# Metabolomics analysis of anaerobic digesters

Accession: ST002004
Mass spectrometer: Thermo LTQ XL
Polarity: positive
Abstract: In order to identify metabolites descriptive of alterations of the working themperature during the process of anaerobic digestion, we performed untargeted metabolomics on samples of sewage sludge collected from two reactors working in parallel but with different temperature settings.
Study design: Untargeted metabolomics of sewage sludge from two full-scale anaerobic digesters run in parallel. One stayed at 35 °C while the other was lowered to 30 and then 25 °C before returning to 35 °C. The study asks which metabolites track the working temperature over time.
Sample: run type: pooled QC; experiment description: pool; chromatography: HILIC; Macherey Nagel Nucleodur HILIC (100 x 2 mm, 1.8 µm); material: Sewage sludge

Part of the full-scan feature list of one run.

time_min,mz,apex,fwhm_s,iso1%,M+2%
16.94,131.162,1.3e4,9,-,-
16.94,72.879,8.6e3,12,-,-
16.96,200.019,1.7e4,12,-,-
16.96,164.140,1.1e4,32,-,-
16.97,120.966,7.7e4,51,-,-
16.97,180.950,1.2e4,45,-,-
16.97,268.103,1.2e4,36,-,-
16.99,158.996,1.9e5,9,-,-
16.99,165.109,1.7e5,9,-,-
16.99,163.968,9.6e4,81,-,-
16.99,184.045,1.7e4,15,-,-
16.99,326.067,1.4e4,20,-,-
16.99,191.022,1.2e4,24,-,-
16.99,420.279,9.8e3,17,-,-
17.00,287.116,7.8e4,20,-,-
17.00,96.921,1.3e4,30,-,-
17.00,317.989,9.5e3,7,-,-
17.00,109.076,8.6e3,17,-,-
17.00,199.180,7.7e3,6,-,-
17.02,208.990,2.9e4,76,-,-
17.02,98.975,2.6e4,21,-,-
17.02,268.097,1.6e4,27,-,-
17.02,165.115,1.4e4,10,-,-
17.02,286.107,9.8e3,21,-,-
17.02,411.321,9.3e3,27,-,-
17.02,217.104,9.3e3,30,-,-
17.03,166.113,1.0e4,20,-,-
17.03,200.042,9.4e3,5,-,-
17.03,309.098,8.1e3,12,-,-
17.05,77.071,2.1e4,10,-,-
17.06,358.013,8.5e3,8,-,-
17.06,200.014,8.4e3,13,-,-
17.07,165.109,1.7e5,21,-,-
17.07,139.968,9.2e3,13,-,-
17.09,256.952,1.2e4,12,-,-
17.10,167.963,3.1e4,91,-,-
17.10,158.985,2.0e4,12,-,-
17.10,286.120,1.2e4,10,-,-
17.10,567.328,9.5e3,7,-,-
17.10,358.012,9.2e3,35,-,-
17.10,159.015,7.4e3,6,-,-
17.15,83.060,9.7e3,14,-,-
17.16,164.120,1.2e4,8,-,-
17.18,287.116,7.1e4,10,-,-
17.18,105.042,1.3e4,6,-,-
17.18,237.944,8.1e3,7,-,-
17.19,325.072,1.5e4,40,-,-
17.19,96.921,1.3e4,12,-,-
17.19,474.975,1.1e4,9,-,-
17.21,279.159,2.3e4,11,-,-
17.21,153.090,1.1e4,16,-,-
17.21,277.104,8.1e3,6,-,-
17.21,155.154,7.9e3,6,-,-
17.24,98.975,2.3e4,13,-,-
17.24,109.076,1.3e4,36,-,-
17.24,81.520,8.8e3,10,-,-
17.25,262.981,1.4e4,20,-,-
17.28,200.019,1.9e4,19,-,-
17.28,158.985,1.4e4,16,-,-
17.28,286.121,1.2e4,6,-,-
17.30,200.027,2.3e4,7,-,-
17.30,166.966,7.8e3,23,-,-
17.31,287.116,7.6e4,4,-,-
17.31,199.001,2.4e4,6,-,-
17.31,164.099,1.1e4,24,-,-
17.33,204.994,7.2e4,159,-,-
17.33,243.288,1.2e4,12,-,-
17.33,155.154,1.2e4,22,-,-
17.33,193.143,1.1e4,12,-,-
17.33,194.502,9.0e3,38,-,-
17.33,277.478,8.5e3,8,-,-
17.33,372.347,8.2e3,7,-,-
17.34,172.152,8.4e3,9,-,-
17.36,158.996,2.5e5,21,-,-
17.36,96.921,1.4e4,20,-,-
17.36,302.305,1.1e4,17,-,-
17.36,256.951,1.0e4,19,-,-
17.40,241.528,9.7e3,15,-,-
17.42,165.109,2.0e5,29,9,-
17.42,206.991,4.2e4,146,-,-
17.42,118.086,2.3e4,7,-,-
17.42,112.896,2.3e4,28,-,-
17.42,298.994,8.0e3,21,-,-
17.42,240.015,7.8e3,10,-,-
17.43,287.116,8.0e4,12,-,-
17.43,458.346,2.1e4,28,-,-
17.43,182.991,1.1e4,24,-,-
17.43,411.321,1.0e4,15,-,-
17.43,358.012,9.4e3,5,-,-
17.43,81.044,7.9e3,5,-,-
17.45,74.096,1.5e5,104,-,-
17.45,165.965,5.0e4,109,-,-
17.45,98.975,2.3e4,15,-,-
17.45,105.042,1.7e4,20,-,-
17.46,104.992,2.6e4,12,-,-
17.46,523.302,2.2e4,29,-,-
17.46,151.096,1.6e4,12,-,-
17.46,474.974,9.7e3,19,-,-
17.46,114.892,9.1e3,12,-,-
17.46,79.991,8.5e3,4,-,-
